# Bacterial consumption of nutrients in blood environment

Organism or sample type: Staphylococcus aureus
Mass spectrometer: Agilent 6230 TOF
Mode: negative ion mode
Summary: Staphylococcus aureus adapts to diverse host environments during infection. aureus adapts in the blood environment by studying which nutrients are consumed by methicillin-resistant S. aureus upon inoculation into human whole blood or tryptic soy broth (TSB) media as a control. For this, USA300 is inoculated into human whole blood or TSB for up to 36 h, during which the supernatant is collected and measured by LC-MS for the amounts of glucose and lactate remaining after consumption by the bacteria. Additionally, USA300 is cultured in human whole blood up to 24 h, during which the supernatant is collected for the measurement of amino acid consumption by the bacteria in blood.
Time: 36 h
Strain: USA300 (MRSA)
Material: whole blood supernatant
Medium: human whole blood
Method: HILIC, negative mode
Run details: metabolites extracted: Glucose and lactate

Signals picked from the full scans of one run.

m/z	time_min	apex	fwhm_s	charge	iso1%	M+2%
837.026	1.37	4.0e4	6	-	-	-
845.027	1.37	4.0e4	8	-	-	-
1043.047	1.37	4.0e4	6	-	-	-
991.042	1.37	3.9e4	8	-	-	-
895.033	1.37	3.9e4	8	-	-	-
989.043	1.37	3.9e4	7	-	-	-
1033.047	1.37	3.9e4	7	-	-	-
1019.040	1.37	3.9e4	8	-	-	-
1001.043	1.37	3.9e4	8	1	44	110
1045.047	1.37	3.9e4	8	1	42	97
1007.043	1.37	3.9e4	7	1	41	104
877.031	1.37	3.9e4	7	-	-	-
1021.047	1.37	3.9e4	7	-	-	-
993.044	1.37	3.9e4	8	-	-	-
859.029	1.37	3.9e4	8	-	-	-
1005.043	1.37	3.9e4	8	-	-	-
825.026	1.37	3.8e4	8	-	-	-
847.027	1.37	3.8e4	9	-	-	-
1029.047	1.37	3.8e4	7	-	-	-
827.025	1.37	3.8e4	7	-	-	-
841.027	1.37	3.8e4	8	-	-	-
1039.046	1.37	3.8e4	7	-	-	-
1027.046	1.37	3.7e4	7	-	-	-
1041.048	1.37	3.7e4	7	-	-	-
958.981	1.38	8.9e4	16	-	-	-
214.781	1.38	8.1e4	5	-	-	-
216.779	1.38	7.6e4	5	-	-	-
355.202	1.38	6.3e4	6	-	-	-
607.264	1.38	4.9e4	5	-	-	-
218.777	1.38	4.1e4	4	-	-	-
170.832	1.40	2.4e6	5	1	6	81
168.835	1.40	1.5e6	5	-	-	-
174.827	1.40	9.1e5	5	-	-	-
232.832	1.40	3.6e5	5	-	-	-
230.835	1.40	2.9e5	5	-	-	-
330.809	1.40	2.9e5	5	-	-	-
234.829	1.40	2.6e5	5	-	-	-
176.825	1.40	2.5e5	4	-	-	-
328.812	1.40	2.3e5	5	-	-	-
332.807	1.40	2.1e5	5	-	-	-
173.830	1.40	1.4e5	5	-	-	-
292.834	1.40	1.2e5	5	-	-	-
294.830	1.40	1.1e5	5	-	-	-
236.827	1.40	1.0e5	5	-	-	-
334.805	1.40	8.0e4	5	-	-	-
392.809	1.40	7.8e4	5	-	-	-
296.828	1.40	7.2e4	4	-	-	-
175.828	1.40	5.0e4	4	-	-	-
390.812	1.42	8.4e4	5	-	-	-
400.862	1.42	4.8e4	4	-	-	-
78.958	1.43	2.2e5	25	-	-	-
134.863	1.43	9.7e4	7	-	-	-
314.904	1.43	8.5e4	6	-	-	-
355.052	1.43	8.3e4	8	-	-	-
341.037	1.43	6.5e4	10	-	-	-
439.012	1.43	4.1e4	4	-	-	-
132.946	1.45	2.3e6	10	1	1	35
96.969	1.45	1.8e6	19	-	-	-
210.913	1.45	1.1e5	15	-	-	-
154.927	1.45	7.2e4	9	-	-	-
630.816	1.45	5.9e4	9	-	-	-
252.904	1.45	4.7e4	6	-	-	-
482.935	1.45	4.6e4	6	-	-	-
328.990	1.45	4.2e4	5	-	-	-
173.007	1.47	2.2e5	5	-	-	-
112.936	1.47	2.2e5	6	-	-	-
210.962	1.47	2.0e5	6	-	-	-
202.997	1.47	1.6e5	7	-	-	-
202.093	1.47	8.3e4	9	-	-	-
204.995	1.47	6.8e4	7	-	-	-
310.998	1.47	6.2e4	5	-	-	-
160.840	1.47	6.2e4	8	-	-	-
162.837	1.47	6.0e4	8	-	-	-
187.004	1.47	5.9e4	6	-	-	-
277.031	1.47	5.5e4	9	-	-	-
151.025	1.47	5.2e4	6	-	-	-
158.950	1.47	3.8e4	9	-	-	-
263.993	1.48	2.8e6	4	1	18	7
166.017	1.48	1.8e6	4	1	22	6
254.069	1.48	1.0e6	4	-	-	-
352.046	1.48	8.7e5	4	1	11	-
334.044	1.48	3.9e5	4	-	-	-
278.010	1.48	3.3e5	3	-	-	-
335.047	1.48	2.8e5	6	1	23	-
222.967	1.48	2.5e5	4	-	-	-
180.032	1.48	2.2e5	4	-	-	-
346.079	1.48	1.9e5	4	-	-	-
124.989	1.48	1.8e5	4	-	-	-
580.910	1.48	1.7e5	10	1	9	-
422.097	1.48	1.6e5	4	-	-	-
358.044	1.48	1.1e5	4	-	-	-
249.978	1.48	6.3e4	5	-	-	-
94.980	1.48	6.1e4	3	-	-	-
1087.021	1.48	4.0e4	3	-	-	-
433.024	1.50	1.7e5	6	1	15	-
152.994	1.50	4.8e4	6	-	-	-
361.972	1.50	4.6e4	4	-	-	-
362.974	1.52	8.8e5	7	1	8	-
678.887	1.52	8.8e4	11	1	11	-
250.971	1.52	7.5e4	8	-	-	-
460.951	1.53	4.2e5	6	1	9	4
142.974	1.57	2.3e5	23	1	2	4
215.032	1.57	5.9e4	9	-	-	-
292.922	1.60	6.7e6	16	1	1	3
194.945	1.60	3.7e6	17	-	-	-
390.899	1.60	7.1e5	16	-	-	-
512.822	1.60	3.0e5	15	1	7	27
610.798	1.60	2.9e5	13	1	7	8
318.883	1.60	1.6e5	10	1	6	6
510.858	1.60	1.4e5	23	-	-	-
176.936	1.60	1.2e5	18	-	-	-
308.019	1.60	1.2e5	10	-	-	-
488.876	1.60	9.8e4	13	-	-	-
336.890	1.60	8.4e4	19	1	7	-
416.860	1.60	7.9e4	14	-	-	-
196.948	1.60	7.0e4	20	-	-	-
210.042	1.60	5.5e4	10	-	-	-
551.174	1.62	2.9e5	12	1	26	6
649.152	1.62	7.8e4	10	1	26	-
238.918	1.62	7.1e4	19	-	-	-
256.921	1.62	5.0e4	11	-	-	-
200.980	1.62	4.4e4	15	-	-	-
1017.972	1.62	4.2e4	16	1	25	-
769.109	1.62	4.0e4	10	1	30	-
442.086	1.62	3.8e4	12	-	-	-
642.243	1.68	6.6e4	8	1	31	27
544.267	1.68	5.5e4	8	1	34	-
259.016	1.68	3.8e4	6	-	-	-
294.004	1.70	3.1e5	9	-	-	-
323.017	1.70	1.6e5	14	-	-	-
147.029	1.70	1.1e5	7	-	-	-
620.260	1.70	7.9e4	8	1	29	-
307.006	1.70	7.5e4	13	-	-	-
522.281	1.70	6.2e4	7	1	28	-
103.003	1.70	5.5e4	8	-	-	-
514.111	1.70	4.5e4	8	-	-	-
205.034	1.72	3.6e5	13	1	10	-
199.036	1.72	3.1e5	6	1	8	37
196.027	1.72	2.1e5	8	-	-	-
254.912	1.72	1.1e5	9	-	-	-
364.944	1.72	9.2e4	16	-	-	-
334.882	1.72	8.9e4	8	-	-	-
352.889	1.72	8.9e4	8	-	-	-
452.106	1.72	7.5e4	12	-	-	-
753.233	1.72	7.2e4	8	1	37	-
288.997	1.72	6.2e4	15	-	-	-
256.914	1.72	5.4e4	6	-	-	-
272.923	1.72	4.7e4	8	-	-	-
432.856	1.72	4.2e4	8	-	-	-
418.040	1.72	4.1e4	11	-	-	-
295.000	1.72	3.7e4	8	-	-	-
635.169	1.73	1.7e5	8	1	26	7
733.146	1.73	1.3e5	8	1	28	-
300.046	1.73	1.1e5	7	-	-	-
174.038	1.73	7.5e4	6	-	-	-
111.009	1.73	6.5e4	20	-	-	-
168.982	1.73	6.4e4	30	-	-	-
202.071	1.73	6.1e4	5	-	-	-
266.968	1.73	5.9e4	11	-	-	-
272.016	1.73	5.3e4	7	-	-	-
181.047	1.73	4.1e4	23	-	-	-
191.018	1.75	5.4e6	23	1	7	2
311.167	1.75	3.7e5	15	1	21	7
325.183	1.75	3.0e5	15	1	20	7
155.009	1.75	1.6e5	16	1	8	-
297.151	1.75	1.5e5	14	1	19	8
149.009	1.75	1.5e5	9	-	-	-
339.198	1.75	9.8e4	15	1	25	10
409.144	1.77	1.1e6	18	1	21	8
423.160	1.77	8.6e5	18	1	23	9
395.128	1.77	4.1e5	18	1	20	8
437.175	1.77	3.1e5	17	1	24	10
252.985	1.77	3.0e5	14	-	-	-
412.881	1.77	2.0e5	30	-	-	-
147.063	1.77	1.6e5	6	1	8	-
183.041	1.77	1.6e5	7	1	10	42
514.247	1.77	4.4e4	10	-	-	-
304.991	1.77	4.1e4	14	-	-	-
119.034	1.78	9.8e4	18	1	8	-
105.018	1.78	3.8e4	14	-	-	-
254.979	1.80	9.8e4	18	-	-	-
302.012	1.80	7.3e4	15	1	24	-
728.793	1.80	4.9e4	25	-	-	-
352.046	1.83	1.7e5	10	1	14	9
630.816	1.83	7.7e4	19	-	-	-
138.970	1.83	7.0e4	18	-	-	-
278.012	1.83	3.9e4	5	-	-	-
135.969	1.85	1.3e5	138	-	-	-
493.174	1.85	4.8e4	11	1	28	-
237.982	1.87	1.1e5	103	1	13	12
133.989	1.87	6.5e4	17	-	-	-
275.018	1.87	4.6e4	25	-	-	-
255.070	1.87	4.2e4	16	-	-	-
124.988	1.88	8.1e4	14	-	-	-
197.806	1.88	5.8e4	18	-	-	-
195.809	1.88	4.8e4	19	-	-	-
234.989	1.88	4.3e4	18	-	-	-
483.116	1.93	4.1e4	13	-	-	-
254.069	1.95	3.4e5	15	-	-	-
149.042	1.95	1.1e5	11	-	-	-
